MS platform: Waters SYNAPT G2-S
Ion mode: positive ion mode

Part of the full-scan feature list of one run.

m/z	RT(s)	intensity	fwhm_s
705.128	1002	1.5e3	47
613.186	1008	8.7e2	7
230.247	1014	8.3e2	99
801.240	1015	8.2e2	25
689.196	1016	5.9e2	16
782.146	1016	5.2e2	35
782.141	1018	5.1e2	11
279.092	1020	9.3e2	65
417.031	1020	5.5e2	8
799.243	1031	1.2e3	36
516.537	1032	5.1e2	54
781.144	1034	9.5e2	44
402.407	1034	5.2e2	37
139.914	1039	6.2e2	69
111.091	1039	5.3e2	26
708.125	1045	5.7e2	22
800.242	1051	1.7e3	40
124.087	1055	7.0e2	6
799.243	1058	1.9e3	78
801.241	1062	1.2e3	38
160.901	1062	7.1e2	70
212.236	1066	5.5e2	11
800.246	1067	1.5e3	11
176.875	1072	2.0e3	64
130.159	1072	7.4e2	15
415.034	1073	7.5e2	55
112.896	1075	9.6e2	107
782.141	1075	8.6e2	29
632.107	1075	5.7e2	13
800.242	1079	1.9e3	34
332.352	1082	1.4e3	6
633.108	1082	7.0e2	18
360.391	1082	5.2e2	7
631.109	1083	8.5e2	95
801.241	1084	1.2e3	104
835.230	1085	1.0e3	15
762.218	1085	7.6e2	12
707.126	1088	1.6e3	62
705.127	1094	2.3e3	94
708.125	1097	8.0e2	55
783.145	1097	6.0e2	9
706.128	1098	1.8e3	57
632.109	1098	7.1e2	22
114.893	1098	5.1e2	84
613.180	1102	7.8e2	19
779.145	1103	2.1e3	63
376.929	1111	5.6e2	27
294.928	1114	7.8e2	43
782.145	1114	7.4e2	45
835.233	1115	1.3e3	177
439.170	1115	9.6e2	69
326.376	1115	7.1e2	76
341.016	1115	5.5e2	20
781.144	1120	1.8e3	59
551.628	1120	1.1e3	76
142.034	1121	1.1e3	24
452.916	1123	6.0e2	23
707.131	1125	7.6e2	9
779.145	1126	2.1e3	29
706.127	1128	1.0e3	26
613.171	1130	5.9e2	10
452.912	1133	5.9e2	18
782.149	1136	5.7e2	5
360.956	1137	6.2e2	39
260.955	1140	6.4e2	8
516.537	1142	6.2e2	12
140.002	1147	4.1e3	131
102.968	1147	7.9e2	89
436.940	1147	7.6e2	20
158.012	1148	2.3e3	103
101.950	1148	5.4e2	24
414.951	1150	1.6e3	73
835.223	1151	5.2e2	21
214.953	1153	1.1e3	73
707.119	1153	5.1e2	8
398.973	1154	6.0e2	15
780.153	1155	6.2e2	13
242.984	1156	8.8e2	85
133.064	1156	5.2e2	4
496.954	1158	6.5e2	16
326.373	1158	5.4e2	14
762.218	1160	6.3e2	10
420.968	1160	6.1e2	80
241.987	1161	8.8e2	74
256.963	1163	1.9e4	124
260.956	1166	9.2e2	75
232.919	1177	6.7e2	22
322.988	1177	6.2e2	42
762.211	1180	6.7e2	31
688.189	1184	5.2e2	10
240.986	1186	3.9e3	151
257.966	1186	1.4e3	85
125.025	1186	6.1e2	58
613.179	1187	7.0e2	21
802.240	1189	5.8e2	39
338.966	1190	1.8e3	115
159.007	1191	2.2e3	164
496.954	1193	5.5e2	33
262.980	1205	6.1e2	94
144.032	1206	5.1e2	20
781.134	1209	5.4e2	8
836.230	1211	8.2e2	6
801.245	1213	8.6e2	17
762.214	1214	7.7e2	48
537.165	1216	5.3e2	16
782.145	1217	5.4e2	35
439.172	1219	5.6e2	12
782.150	1223	5.3e2	8
835.244	1228	9.2e2	9
780.141	1229	8.6e2	11
779.152	1230	1.2e3	8
801.241	1232	9.8e2	27
688.197	1235	9.1e2	17
612.187	1236	6.8e2	5
780.141	1244	6.2e2	13
836.223	1244	5.5e2	13
781.144	1245	1.1e3	49
802.240	1258	5.6e2	28
801.240	1264	9.2e2	75
836.232	1266	6.5e2	28
782.143	1281	5.5e2	13
801.248	1286	5.6e2	9
780.145	1292	1.1e3	90
415.033	1296	6.2e2	18
800.231	1296	5.8e2	8
687.202	1298	8.1e2	12
782.137	1309	5.7e2	11
800.249	1320	7.0e2	9
688.194	1329	7.3e2	32
802.241	1331	5.1e2	65
836.230	1338	5.8e2	8
388.393	1342	8.9e2	8
612.180	1345	1.5e3	13
538.160	1356	5.4e2	34
707.125	1357	9.4e2	93
780.152	1358	7.6e2	12
800.252	1361	7.7e2	7
402.407	1361	6.0e2	12
706.128	1372	8.7e2	65
530.527	1378	5.2e2	7
688.195	1382	6.2e2	36
780.147	1395	9.4e2	21
835.234	1397	1.3e3	25
780.155	1401	7.2e2	10
439.169	1411	6.7e2	31
800.233	1414	6.3e2	12
360.957	1417	5.2e2	17
144.031	1421	5.4e2	5
782.143	1422	5.4e2	12
801.242	1423	1.1e3	139
212.236	1423	6.0e2	15
142.035	1425	1.3e3	120
687.186	1437	5.1e2	12
836.233	1444	6.8e2	22
279.092	1456	8.8e2	86
613.185	1456	5.1e2	8
780.147	1467	1.0e3	42
801.240	1467	9.1e2	12
761.204	1479	8.4e2	12
687.199	1483	1.2e3	7
